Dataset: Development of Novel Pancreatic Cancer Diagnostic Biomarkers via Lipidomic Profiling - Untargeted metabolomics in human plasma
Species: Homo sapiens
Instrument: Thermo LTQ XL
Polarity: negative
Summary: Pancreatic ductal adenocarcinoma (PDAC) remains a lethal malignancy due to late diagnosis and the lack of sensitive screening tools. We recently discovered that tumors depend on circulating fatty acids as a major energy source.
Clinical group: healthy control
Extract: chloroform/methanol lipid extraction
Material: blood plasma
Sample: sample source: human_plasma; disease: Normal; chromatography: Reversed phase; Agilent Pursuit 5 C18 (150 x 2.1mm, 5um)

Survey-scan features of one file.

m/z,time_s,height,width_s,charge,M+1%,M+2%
267.1,154,1.2e5,8,-,-,-
175.0,165,2.4e5,87,-,-,-
265.1,165,1.0e5,9,-,-,-
170.9,168,1.4e5,58,-,-,-
233.2,169,2.7e5,8,-,-,-
155.0,169,5.9e4,27,-,-,-
119.9,173,5.4e4,6,-,-,-
238.9,175,1.5e5,49,-,-,-
173.1,175,7.4e4,39,-,-,-
215.2,175,6.5e4,4,-,-,-
316.9,175,6.4e4,5,-,-,-
242.9,177,8.8e4,47,-,-,-
159.0,177,6.8e4,34,-,-,-
483.3,178,5.4e4,3,-,-,-
113.0,178,1.2e6,89,-,-,-
306.9,178,6.5e4,18,-,-,-
239.1,181,1.2e5,8,-,-,-
321.2,181,9.1e4,7,-,-,-
311.2,184,1.8e5,12,-,-,-
391.3,193,5.2e6,6,1,27,3
427.3,193,1.0e6,6,1,24,-
459.3,193,3.2e5,7,1,28,-
454.3,193,9.1e4,3,-,-,-
429.3,193,3.2e5,6,1,24,-
449.3,193,2.2e5,6,-,-,-
91.0,194,2.5e5,7,-,-,-
437.3,195,8.3e4,2,-,-,-
325.2,197,2.2e5,10,-,-,-
241.2,199,6.6e4,4,-,-,-
238.9,200,1.1e5,22,-,-,-
170.9,200,9.8e4,21,-,-,-
293.2,200,8.7e4,6,-,-,-
306.9,200,5.1e4,7,-,-,-
159.0,200,4.6e4,20,-,-,-
250.1,200,9.3e5,5,1,15,-
164.9,201,5.0e4,10,-,-,-
376.2,201,7.9e4,4,-,-,-
249.1,201,7.1e4,3,-,-,-
130.0,205,5.1e4,9,-,-,-
323.2,207,5.8e5,6,-,-,-
313.1,207,2.5e5,6,-,-,-
277.2,207,1.4e5,5,-,-,-
315.1,207,9.1e4,5,-,-,-
339.2,209,3.0e5,8,-,-,-
181.0,209,2.6e5,63,-,-,-
249.0,209,2.2e5,26,-,-,-
297.2,209,1.0e5,8,-,-,-
242.9,209,8.9e4,20,-,-,-
316.9,209,8.6e4,19,-,-,-
306.9,209,6.2e4,7,-,-,-
229.2,209,5.8e4,9,-,-,-
130.0,211,4.8e4,7,-,-,-
243.2,214,8.5e4,13,-,-,-
512.3,218,5.1e5,5,1,23,-
91.0,218,1.8e5,5,-,-,-
502.3,218,7.4e4,3,-,-,-
257.2,218,7.4e4,28,-,-,-
187.1,218,5.2e4,38,-,-,-
586.3,218,2.0e5,6,1,35,-
498.3,220,8.0e4,4,-,-,-
562.3,221,9.3e4,5,-,-,-
169.0,221,4.6e4,25,-,-,-
130.0,223,4.2e4,4,-,-,-
473.3,226,1.1e6,6,1,30,5
538.3,226,4.3e5,6,1,26,-
378.2,226,2.3e5,6,-,-,-
528.3,226,5.0e4,3,-,-,-
271.2,230,8.5e4,33,-,-,-
249.1,231,1.5e5,4,-,-,-
173.1,232,9.9e4,43,-,-,-
612.3,232,3.2e5,4,1,33,-
285.2,232,9.1e4,22,-,-,-
524.3,234,3.6e5,5,1,31,30
588.3,234,3.4e5,5,1,31,-
500.3,235,1.7e5,5,-,-,-
564.3,236,1.6e6,5,1,30,5
295.2,236,5.1e4,2,-,-,-
554.3,237,8.7e4,6,-,-,-
476.3,238,5.3e5,4,1,26,-
632.3,238,5.1e4,4,-,-,-
169.0,238,3.5e4,18,-,-,-
346.2,240,5.9e4,3,-,-,-
379.2,242,2.9e5,4,-,-,-
333.2,242,7.9e4,3,-,-,-
608.3,242,7.7e4,7,-,-,-
249.0,244,5.7e4,3,-,-,-
257.2,244,3.7e4,9,-,-,-
159.1,244,3.3e4,3,-,-,-
181.0,244,7.6e4,8,-,-,-
145.1,244,4.4e4,11,-,-,-
590.3,245,1.2e5,4,-,-,-
566.3,246,1.0e5,4,-,-,-
532.3,246,3.5e4,6,-,-,-
233.2,247,3.1e4,4,-,-,-
480.3,248,5.1e4,5,-,-,-
540.3,249,3.4e6,7,1,28,5
452.3,250,3.3e5,5,1,21,-
103.0,250,6.1e4,7,-,-,-
155.0,250,4.0e4,6,-,-,-
530.3,251,1.2e5,14,-,-,-
339.2,252,1.7e5,4,1,27,-
297.2,254,1.0e5,5,-,-,-
566.3,255,1.6e6,5,1,29,5
556.3,255,8.3e4,5,-,-,-
478.3,255,2.1e5,4,-,-,-
634.3,256,8.1e4,5,-,-,-
301.2,256,2.6e5,4,-,-,-
313.3,256,7.9e4,7,-,-,-
159.1,256,4.1e4,5,-,-,-
271.2,258,5.7e5,4,1,16,-
277.2,259,7.7e4,3,-,-,-
113.0,261,7.2e5,21,-,-,-
524.3,261,1.6e5,5,-,-,-
436.3,261,1.4e5,4,-,-,-
103.0,261,1.1e5,17,-,-,-
145.1,262,4.1e4,4,-,-,-
465.3,263,7.7e4,7,-,-,-
297.2,263,6.1e4,4,-,-,-
187.1,263,4.4e4,15,-,-,-
159.1,263,3.7e4,3,-,-,-
554.3,263,1.4e5,5,1,25,-
201.1,265,3.4e4,6,-,-,-
249.0,265,1.4e5,18,-,-,-
526.3,265,1.3e5,5,-,-,-
316.9,265,5.3e4,9,-,-,-
175.0,265,4.7e4,8,-,-,-
238.9,265,4.3e4,7,-,-,-
327.2,268,2.0e6,4,1,24,-
363.2,268,2.4e5,4,-,-,-
395.2,268,1.8e5,4,-,-,-
283.2,268,1.2e5,4,-,-,-
365.2,268,7.8e4,5,-,-,-
735.6,268,7.2e4,7,-,-,-
659.5,269,1.1e5,7,-,-,-
479.4,269,8.0e4,8,-,-,-
303.2,272,2.7e5,5,1,21,-
349.3,273,1.8e5,3,-,-,-
181.0,273,1.6e5,19,-,-,-
359.3,275,9.1e4,2,-,-,-
299.3,275,2.0e5,4,-,-,-
341.3,275,1.6e5,4,-,-,-
327.3,275,1.5e5,5,-,-,-
313.3,275,1.3e5,4,-,-,-
445.3,275,1.2e5,4,-,-,-
396.2,275,6.2e4,2,-,-,-
279.2,276,1.2e6,4,1,18,-
363.2,276,2.7e5,3,-,-,-
325.2,276,1.4e5,3,-,-,-
568.4,277,1.8e6,5,1,28,5
480.3,277,3.4e5,4,1,23,-
329.2,277,1.4e5,4,-,-,-
744.4,278,1.0e5,4,1,53,-
558.3,278,7.6e4,5,-,-,-
636.3,279,6.9e4,5,-,-,-
91.0,279,4.7e4,2,-,-,-
250.1,279,4.5e4,3,-,-,-
465.3,282,5.1e5,15,1,28,-
187.1,282,5.3e4,9,-,-,-
493.4,282,4.2e4,3,-,-,-
159.1,282,4.2e4,6,-,-,-
173.1,282,1.1e5,10,-,-,-
145.1,282,4.4e4,7,-,-,-
229.2,282,3.1e4,5,-,-,-
201.1,284,4.0e4,6,-,-,-
479.3,286,1.4e5,5,1,31,-
507.4,286,5.4e4,8,-,-,-
299.3,286,1.8e5,6,-,-,-
238.9,287,4.4e4,5,-,-,-
464.3,288,7.6e4,3,-,-,-
441.4,290,1.0e5,4,-,-,-
255.2,291,6.1e5,3,-,-,-
355.3,291,1.7e5,12,-,-,-
341.3,291,1.5e5,13,-,-,-
301.2,291,1.5e5,3,-,-,-
313.3,291,7.2e4,7,-,-,-
113.0,291,1.3e6,11,-,-,-
249.0,291,3.0e5,13,-,-,-
327.3,291,2.9e5,4,-,-,-
316.9,291,1.4e5,12,-,-,-
369.3,291,1.2e5,14,-,-,-
325.3,291,9.9e4,5,-,-,-
139.0,291,5.8e4,10,-,-,-
181.0,292,3.1e5,12,-,-,-
493.3,295,2.0e5,8,1,33,-
331.3,295,8.7e4,2,-,-,-
507.3,295,8.4e4,5,-,-,-
281.2,295,1.3e6,4,1,19,-
317.2,295,1.7e5,4,-,-,-
425.4,295,6.9e4,3,-,-,-
397.4,297,9.4e4,4,-,-,-
344.3,297,6.3e4,3,-,-,-
393.3,297,1.9e5,10,-,-,-
334.3,297,1.5e5,4,-,-,-
395.3,298,5.6e4,8,-,-,-
293.2,299,4.5e4,4,-,-,-
229.2,299,4.5e4,23,-,-,-
201.1,300,5.5e4,22,-,-,-
173.1,300,1.4e5,22,-,-,-
187.1,300,7.5e4,23,-,-,-
159.1,300,5.2e4,21,-,-,-
